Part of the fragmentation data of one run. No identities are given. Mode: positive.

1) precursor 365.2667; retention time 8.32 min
365.2657:100 363.2512:95 363.3372:20 345.2789:17 123.0429:16 149.0600:9 137.0627:8 345.3217:7 88.1123:6 347.3461:5

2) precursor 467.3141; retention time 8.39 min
467.3127:100 155.0105:10 464.3077:4 98.9850:4 317.2460:4 465.3406:3 465.2730:3 449.2732:3 297.2827:3 184.0714:2

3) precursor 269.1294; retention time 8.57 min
239.1188:100 269.1302:59 251.1224:43 228.1150:24 209.1053:13 229.1224:12 216.1136:9 210.1139:9 218.1097:9 240.1228:8

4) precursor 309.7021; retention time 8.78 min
298.1929:100 298.6941:66 239.1578:58 248.1626:30 307.2016:30 286.6868:23 307.6976:21 295.6920:17 299.1976:17 257.1682:14

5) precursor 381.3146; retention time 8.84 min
381.3123:100 161.1328:56 379.3679:23 379.2812:17 189.1653:16 149.1351:14 205.1609:14 175.1264:13 159.1139:13 356.2271:13

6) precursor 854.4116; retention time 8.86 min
854.4105:100 608.3934:13 792.4070:12 610.3690:11 547.3721:10 487.3528:9 548.3801:8 609.3881:7 810.4246:6 793.4086:6

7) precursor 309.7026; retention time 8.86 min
298.1945:100 298.6972:81 307.1981:53 239.1567:44 230.1574:34 286.6845:25 299.1978:23 135.1199:21 295.6908:18 298.1493:17

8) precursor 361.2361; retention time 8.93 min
361.2355:100 359.3409:9 271.1456:7 106.0624:6 359.2818:6 160.1004:6 163.0838:6 207.1407:6 326.1948:6 246.2139:6

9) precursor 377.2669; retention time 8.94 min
377.2657:100 375.2589:11 374.7570:9 337.2072:4 375.2990:4 359.2921:3 375.7649:3 206.1217:3 131.0012:2 297.2113:2

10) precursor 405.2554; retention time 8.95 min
405.2532:100 403.2449:36 188.1082:19 349.1973:18 216.1381:16 373.1973:14 403.2827:14 347.1759:11 203.1242:10 332.1627:9

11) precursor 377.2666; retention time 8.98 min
377.2659:100 374.7565:11 375.2635:6 243.1472:3 375.7644:3 337.2072:2 149.0120:2 81.0692:2 95.0891:2 206.1242:1

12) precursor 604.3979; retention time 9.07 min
216.0636:100 604.3994:11 198.0547:6 217.0694:5

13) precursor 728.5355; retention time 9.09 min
374.2586:100 551.3975:56 374.7613:51 551.8986:45 377.2659:33 337.2057:21 552.4041:15 375.2632:12 319.1946:7 378.2685:6

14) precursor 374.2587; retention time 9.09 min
374.2600:100 337.2047:48 131.0028:18 149.0124:17 263.2375:16 319.1980:15 81.0692:9 167.0240:9 338.2048:8 245.2282:7

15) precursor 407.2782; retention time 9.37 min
407.2774:100 123.0446:17 389.3067:12 197.1106:10 152.0829:7 145.1324:7 283.2412:6 378.2210:5 223.1458:5 313.2534:5

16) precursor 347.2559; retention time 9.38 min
347.2542:100 338.2451:3 345.2325:3 102.9366:3 109.0975:3 305.2437:3 337.2021:3 175.1469:3 179.1803:3 256.2733:2

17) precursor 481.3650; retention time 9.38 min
481.3652:100 479.3475:23 479.3127:19 299.0587:9 479.2599:5 104.1083:5 451.3654:5 328.2440:4 100.1097:4 225.0461:4

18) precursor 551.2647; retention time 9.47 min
551.2653:100 549.2494:53 523.2717:15 184.0732:12 521.2575:9 435.2156:9 421.2423:9 463.2121:6 524.2719:5 461.1956:5

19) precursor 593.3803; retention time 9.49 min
593.3826:100 97.0256:14 535.2726:9 462.2400:7 590.3796:7 475.3538:7 133.1021:6 493.3629:5 447.2174:5 448.2253:5

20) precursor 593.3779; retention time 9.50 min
593.3835:100 535.2718:31 97.0283:27 590.3785:14 591.4342:14 104.1052:13 448.2235:12 447.2139:11 462.2386:10 433.1946:10

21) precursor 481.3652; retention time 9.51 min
481.3638:100 479.3447:33 479.2837:10 443.3503:8 202.1141:5 225.0432:5 432.2950:4 164.0812:4 478.2668:4 478.3451:3

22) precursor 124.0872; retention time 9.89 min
124.0871:100 115.9647:6

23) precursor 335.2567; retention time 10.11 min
335.2554:100 333.3001:14 147.1203:3 229.0411:3 106.0742:3 122.0984:3 199.1183:3 291.2355:3 317.2362:3 149.0168:2

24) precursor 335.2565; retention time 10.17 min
335.2561:100 333.3086:10 299.3725:9 168.1205:8 204.1374:8 241.2854:7 114.9077:7 128.9237:7 173.1285:6 174.9373:6

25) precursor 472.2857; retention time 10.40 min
472.2857:100 469.3290:13 187.0352:9 200.0334:4 452.4077:4 470.3280:4 470.4157:4 213.1700:3 239.2539:3 106.0709:3

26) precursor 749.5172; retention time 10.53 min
749.5175:100 435.2738:17 747.5076:5 391.2751:5 746.4969:5 184.0780:4 747.5571:4 746.5581:4 121.0999:3 337.2386:3

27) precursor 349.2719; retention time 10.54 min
349.2714:100 347.2578:2 179.1446:1

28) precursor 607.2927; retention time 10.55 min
607.2925:100 184.0742:31 535.2736:14 533.2542:13 168.0683:12 447.2181:10 605.4532:6 605.3870:6 536.2752:5 534.2599:5

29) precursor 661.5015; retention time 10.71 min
661.5016:100 337.2370:28 659.4811:14 338.2355:9 658.4757:6 355.2670:6 627.4868:5 191.1168:4 659.3675:3 658.4272:3

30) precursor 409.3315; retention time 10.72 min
165.0906:100 177.0916:87 407.3772:52 205.1208:50 163.0734:48 85.1001:46 137.0572:32 307.2267:26 179.1035:25 191.1079:25

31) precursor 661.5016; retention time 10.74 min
661.5017:100 337.2359:49 347.2551:13 659.4781:13 338.2416:8 658.4740:7 657.4879:2 348.2630:2 339.2439:2

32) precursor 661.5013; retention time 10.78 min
661.5011:100 337.2343:53 347.2559:16 338.2381:11 658.4714:3 659.4838:2 348.2599:2

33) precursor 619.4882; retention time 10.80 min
619.4902:100 617.4789:86 321.2422:28 319.2252:23 322.2436:13 617.4046:11 605.2789:10 320.2309:8 545.2495:7 616.4540:7

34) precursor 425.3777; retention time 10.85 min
425.3719:100 144.0821:25 95.0850:25 163.1481:23 407.3648:21 409.3296:19 109.1008:18 131.0831:17 119.0798:16 155.0090:16

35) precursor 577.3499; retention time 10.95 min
577.3494:100 352.2513:4 575.3956:4 575.3804:3 575.4460:3 575.3340:3 574.4620:2 133.0996:2 81.0738:2 574.3864:2

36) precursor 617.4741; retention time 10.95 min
617.4742:100 615.4572:47 614.4487:9 319.2298:7 337.2318:6 614.3848:6 141.0529:4 95.0917:3 199.1518:3 202.1221:3

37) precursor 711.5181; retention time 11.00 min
711.5122:100 709.4759:17 709.5091:16 538.5244:14 708.5168:10 708.4635:10 707.4927:7 300.2909:7 568.5302:7 708.4051:6

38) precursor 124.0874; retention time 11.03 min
124.0872:100 124.0401:30 123.0891:19

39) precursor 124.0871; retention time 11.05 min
124.0863:100 83.0616:5

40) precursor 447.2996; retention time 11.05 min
447.2992:100 165.0905:24 428.3636:21 230.1528:17 202.1237:15 231.1517:13 216.1318:10 203.1224:10 427.3516:8 429.3678:8

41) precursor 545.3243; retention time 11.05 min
545.3248:100 165.0905:14 543.3804:9 216.1378:6 202.1211:5 361.9748:5 137.0623:4 543.3135:4 521.3366:3 542.4544:3

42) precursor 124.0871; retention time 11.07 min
124.0882:100 106.0725:7

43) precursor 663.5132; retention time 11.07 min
661.4981:100 663.5165:78 522.4872:22 523.4897:9 337.2344:8 660.4832:7

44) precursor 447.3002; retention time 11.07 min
447.3019:100 428.3643:35 165.0896:23 230.1517:19 231.1499:19 427.3557:16 389.2229:16 429.3708:13 216.1324:13 164.0816:9

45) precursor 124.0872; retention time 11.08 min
124.0885:100 83.0597:4

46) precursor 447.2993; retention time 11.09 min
447.2993:100 428.3625:64 165.0917:40 427.3597:34 230.1526:19 164.0838:17 429.3752:15 231.1598:13 389.2205:10 203.1162:8

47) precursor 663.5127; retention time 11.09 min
661.5031:100 663.5131:88 522.4849:34 523.4911:12 524.5001:10 337.2363:9 660.4814:7 439.2042:7

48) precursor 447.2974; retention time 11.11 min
428.3657:100 165.0925:92 427.3553:52 429.3674:43 389.2202:26 231.1471:25 164.0852:21 188.0448:20 230.1547:16 216.1384:15

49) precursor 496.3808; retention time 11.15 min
494.4002:100 496.3818:75 300.2332:36 372.2534:27 494.5641:25 217.1444:10 228.1398:9 477.3846:7 478.3742:7 494.3340:7

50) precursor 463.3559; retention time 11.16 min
463.3565:100 165.0934:7 248.1186:6 210.1349:5 420.3270:4 149.1344:4 461.3241:4 461.8131:4 461.4056:4 346.2097:4

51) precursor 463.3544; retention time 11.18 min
463.3555:100 149.1331:5 216.1431:5 123.0487:5 177.0969:5 293.1321:5 93.0750:4 186.0791:4 135.0823:4 460.2826:4

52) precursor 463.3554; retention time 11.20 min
463.3546:100 151.0826:4 105.0378:4 461.3409:4 125.0666:4 302.2735:4 135.1191:4 196.1434:4 225.0510:4 203.1585:3

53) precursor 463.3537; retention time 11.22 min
463.3564:100 461.3491:7 216.1423:6 461.4172:6 425.2547:5 165.0927:5 198.0925:5 280.1521:4 241.2018:4 396.2622:4

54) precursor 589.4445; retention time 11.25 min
589.4418:100 587.4312:48 300.1434:41 299.1394:35 337.2366:13 586.4161:9 338.2431:6 545.3759:5 587.3162:5 175.1073:4

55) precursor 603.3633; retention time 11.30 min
603.3625:100 601.4221:22 601.4457:21 547.2703:19 600.4541:10 601.3458:10 163.0844:9 600.3882:7 125.0634:7 277.2119:7

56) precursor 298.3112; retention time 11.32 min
298.3087:100 169.1012:8 240.0967:8 173.1121:8 258.2880:6 233.2186:6 261.1830:6 181.2010:5 296.3016:5 239.0509:5

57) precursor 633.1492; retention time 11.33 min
633.1481:100 631.4570:10 630.4713:6 630.4169:4 373.0961:4 372.0995:3 494.4897:3 216.1368:2 223.0630:2 357.0667:2

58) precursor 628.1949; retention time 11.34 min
371.1019:100 223.0658:56 225.0423:48 355.0700:45 297.0867:28 356.0747:27 372.1070:27 299.0622:24 625.4247:22 373.1053:22

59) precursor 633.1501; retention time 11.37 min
633.1494:100 216.1386:7 631.4648:7 630.4670:7 373.1029:6 447.1265:4 631.4230:4 299.0645:4 494.4946:4 630.5103:4

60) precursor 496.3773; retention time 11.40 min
496.3771:100 494.5664:23 494.3938:12 480.3465:7 81.0684:6 452.3203:6 300.2371:6 410.2727:6 149.1344:5 120.0945:5

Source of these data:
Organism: Mus musculus
Acquired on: maXis
Preparation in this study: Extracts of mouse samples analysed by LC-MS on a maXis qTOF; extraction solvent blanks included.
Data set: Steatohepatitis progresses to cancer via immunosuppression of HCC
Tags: HCC, NAFLD, NASH
MassIVE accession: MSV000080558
